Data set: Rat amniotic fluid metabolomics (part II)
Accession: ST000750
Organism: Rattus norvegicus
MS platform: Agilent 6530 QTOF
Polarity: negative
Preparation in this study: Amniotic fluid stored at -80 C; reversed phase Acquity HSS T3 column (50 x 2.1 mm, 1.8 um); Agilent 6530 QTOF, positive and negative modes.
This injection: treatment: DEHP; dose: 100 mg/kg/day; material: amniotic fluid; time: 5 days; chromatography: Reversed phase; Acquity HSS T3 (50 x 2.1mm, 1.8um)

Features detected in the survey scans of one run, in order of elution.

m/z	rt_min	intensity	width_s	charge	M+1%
235.859	23.79	9.2e2	17	-	-
316.945	23.79	8.6e2	5	-	-
378.918	23.79	2.4e3	73	-	-
748.515	23.79	1.6e3	5	1	47
368.890	23.79	1.0e3	102	-	-
763.557	23.81	1.1e3	4	1	74
733.548	23.81	9.6e2	4	-	-
612.833	23.82	1.1e3	41	-	-
148.931	23.83	1.1e3	10	-	-
323.213	23.84	9.3e2	27	-	-
278.901	23.84	9.2e2	3	-	-
369.239	23.84	9.3e2	26	-	-
300.901	23.85	1.0e3	9	3	48
260.908	23.85	8.8e2	12	-	-
232.917	23.86	1.2e3	4	-	-
798.527	23.86	1.1e3	4	1	60
830.510	23.88	3.9e3	4	1	62
165.897	23.88	1.3e3	20	-	-
812.552	23.89	1.4e3	4	1	47
774.527	23.90	1.4e3	6	1	49
550.862	23.90	1.1e3	46	-	-
231.933	23.90	8.8e2	5	-	-
446.904	23.93	1.2e3	49	-	-
284.929	23.93	1.2e3	12	-	-
102.944	23.94	2.8e3	8	-	-
104.953	23.94	1.1e3	43	-	-
304.913	23.96	2.9e3	72	-	-
232.916	23.96	1.6e3	42	-	-
886.555	23.96	1.0e3	9	1	51
824.545	23.97	1.7e3	5	-	-
162.932	23.98	1.0e3	35	-	-
149.919	23.99	1.5e3	23	-	-
213.913	23.99	9.2e2	12	-	-
233.860	24.00	1.3e3	12	-	-
300.901	24.00	1.0e3	6	-	-
800.546	24.00	8.6e2	14	1	65
570.468	24.01	9.9e2	4	1	42
260.909	24.02	8.6e2	13	-	-
491.360	24.03	3.6e3	9	-	-
805.527	24.03	3.4e3	4	-	-
833.515	24.03	1.9e3	5	1	69
194.925	24.03	1.8e3	8	-	-
428.189	24.03	1.8e3	5	1	40
873.512	24.03	1.6e3	4	-	-
935.484	24.03	1.4e3	4	1	46
403.164	24.03	1.4e3	7	-	-
140.898	24.03	1.2e3	12	-	-
820.565	24.03	1.2e3	4	-	-
936.482	24.03	8.5e2	5	1	72
231.931	24.04	2.6e3	7	-	-
159.948	24.04	2.4e3	12	-	-
170.871	24.04	2.1e3	10	-	-
148.931	24.04	2.0e3	10	-	-
481.330	24.04	2.0e3	10	1	47
951.526	24.04	1.5e3	5	1	54
348.950	24.04	1.5e3	7	-	-
807.525	24.04	1.3e3	5	-	-
489.214	24.04	1.3e3	40	-	-
712.641	24.04	1.2e3	5	1	50
867.497	24.04	1.1e3	5	1	54
687.548	24.04	9.5e2	4	-	-
393.147	24.04	8.8e2	9	-	-
138.895	24.04	3.7e3	38	-	-
159.946	24.04	2.8e3	6	-	-
207.923	24.04	2.3e3	5	-	-
182.899	24.04	2.3e3	40	-	-
256.236	24.04	1.5e3	23	-	-
456.219	24.04	1.3e3	5	-	-
126.881	24.04	1.2e3	9	-	-
363.945	24.04	9.2e2	5	-	-
338.904	24.04	8.9e2	7	-	-
736.550	24.05	2.3e3	4	-	-
746.580	24.05	2.0e3	3	-	-
184.898	24.05	1.7e3	41	-	-
832.522	24.05	1.0e3	4	-	-
193.941	24.05	9.2e2	15	-	-
195.811	24.09	1.4e3	3	-	-
269.839	24.09	1.1e3	21	-	-
774.532	24.09	8.8e2	4	1	46
232.919	24.09	1.3e3	6	-	-
189.870	24.09	9.7e2	7	-	-
588.474	24.09	9.2e2	4	-	-
740.503	24.11	2.5e3	4	1	45
850.561	24.11	1.7e3	5	1	69
142.928	24.11	1.6e3	39	-	-
886.527	24.11	1.4e3	2	1	45
492.363	24.11	1.2e3	9	-	-
818.520	24.12	2.7e3	4	1	46
339.327	24.12	2.1e3	3	-	-
165.895	24.12	1.5e3	15	-	-
159.892	24.12	8.8e2	4	-	-
195.813	24.13	1.3e3	4	-	-
880.492	24.13	1.1e3	5	1	54
712.645	24.13	8.9e2	3	-	-
948.477	24.13	8.4e2	5	1	66
323.214	24.14	9.0e2	7	-	-
232.917	24.15	1.4e3	20	-	-
300.902	24.15	9.1e2	11	-	-
570.845	24.15	8.8e2	30	-	-
102.945	24.16	3.1e3	5	-	-
546.172	24.16	9.8e2	4	1	54
773.581	24.17	3.2e3	6	-	-
544.173	24.17	1.0e3	3	-	-
188.901	24.17	9.0e2	13	-	-
132.869	24.18	3.7e3	85	-	-
554.201	24.18	1.3e3	4	1	35
365.341	24.19	1.3e3	4	-	-
612.833	24.19	9.8e2	17	-	-
149.919	24.22	1.3e3	19	-	-
217.866	24.22	1.0e3	18	-	-
279.870	24.22	1.0e3	16	-	-
844.532	24.23	3.3e3	6	1	48
766.517	24.23	3.3e3	7	1	58
125.874	24.23	1.6e3	13	-	-
974.491	24.23	1.1e3	8	1	59
834.507	24.23	1.1e3	7	-	-
177.845	24.23	1.1e3	25	-	-
912.517	24.24	1.3e3	12	-	-
187.874	24.24	1.1e3	43	-	-
140.900	24.24	9.6e2	5	-	-
189.870	24.24	9.4e2	24	-	-
739.546	24.24	2.4e3	5	1	52
102.952	24.24	2.1e3	5	-	-
195.810	24.24	1.6e3	4	-	-
906.502	24.24	1.6e3	5	1	57
817.568	24.25	2.4e3	4	1	51
879.541	24.25	1.1e3	5	1	66
947.522	24.25	8.9e2	5	-	-
159.946	24.26	2.1e3	7	-	-
885.550	24.26	2.0e3	77	1	72
233.861	24.26	1.2e3	7	-	-
199.807	24.26	1.1e3	6	-	-
260.912	24.26	8.7e2	5	-	-
762.512	24.27	2.4e3	4	1	52
369.238	24.27	1.1e3	17	-	-
980.509	24.27	9.9e2	9	1	40
346.902	24.27	9.8e2	17	-	-
761.580	24.29	2.1e3	5	-	-
918.548	24.29	1.3e3	4	1	52
175.958	24.29	8.9e2	23	-	-
556.201	24.29	1.1e3	4	-	-
544.174	24.30	1.9e3	4	1	31
554.202	24.30	1.5e3	4	-	-
195.811	24.31	1.3e3	2	-	-
393.154	24.31	8.8e2	14	-	-
189.918	24.32	9.1e2	3	-	-
381.260	24.33	1.0e3	39	-	-
207.923	24.34	2.6e3	16	-	-
171.139	24.34	2.2e3	36	-	-
956.518	24.34	2.6e3	5	1	61
172.869	24.34	2.5e3	54	-	-
159.947	24.34	2.2e3	28	-	-
256.236	24.34	2.0e3	20	-	-
125.874	24.34	1.5e3	19	-	-
221.901	24.34	1.1e3	13	-	-
127.871	24.34	1.0e3	31	-	-
946.489	24.34	8.5e2	3	1	52
362.945	24.35	2.9e3	13	-	-
227.201	24.35	2.4e3	23	-	-
962.534	24.35	2.1e3	5	1	66
372.904	24.35	1.6e3	5	-	-
363.948	24.35	1.3e3	5	-	-
403.162	24.35	1.3e3	12	-	-
159.978	24.35	1.1e3	6	-	-
456.217	24.35	1.1e3	10	-	-
157.897	24.35	1.0e3	8	-	-
209.921	24.35	1.0e3	15	-	-
344.093	24.35	9.5e2	12	-	-
952.503	24.35	8.7e2	6	-	-
338.907	24.35	8.7e2	6	-	-
884.521	24.36	1.7e3	5	-	-
284.268	24.36	1.2e3	37	-	-
199.805	24.36	1.2e3	9	-	-
102.939	24.37	3.2e3	8	-	-
203.972	24.37	2.3e3	18	-	-
428.187	24.37	1.9e3	8	1	46
195.814	24.37	1.8e3	7	-	-
403.165	24.37	1.5e3	14	-	-
772.595	24.38	3.2e3	4	1	53
348.949	24.38	1.5e3	16	-	-
858.542	24.38	1.4e3	4	1	49
193.942	24.38	1.1e3	12	-	-
369.239	24.38	1.0e3	13	-	-
714.509	24.38	9.2e2	4	1	52
764.554	24.39	3.1e3	5	1	50
788.527	24.39	1.7e3	5	1	48
661.372	24.39	9.1e2	4	-	-
301.239	24.39	8.6e2	5	-	-
328.898	24.39	8.4e2	19	-	-
232.919	24.39	1.4e3	4	-	-
870.549	24.40	3.9e3	5	1	48
792.533	24.40	3.3e3	6	1	51
197.808	24.40	2.2e3	20	-	-
849.615	24.40	1.8e3	4	-	-
174.868	24.40	1.6e3	36	-	-
938.537	24.40	1.4e3	6	1	58
932.518	24.40	1.4e3	6	1	56
489.211	24.40	1.1e3	17	-	-
207.923	24.41	2.1e3	12	-	-
860.525	24.41	1.3e3	5	-	-
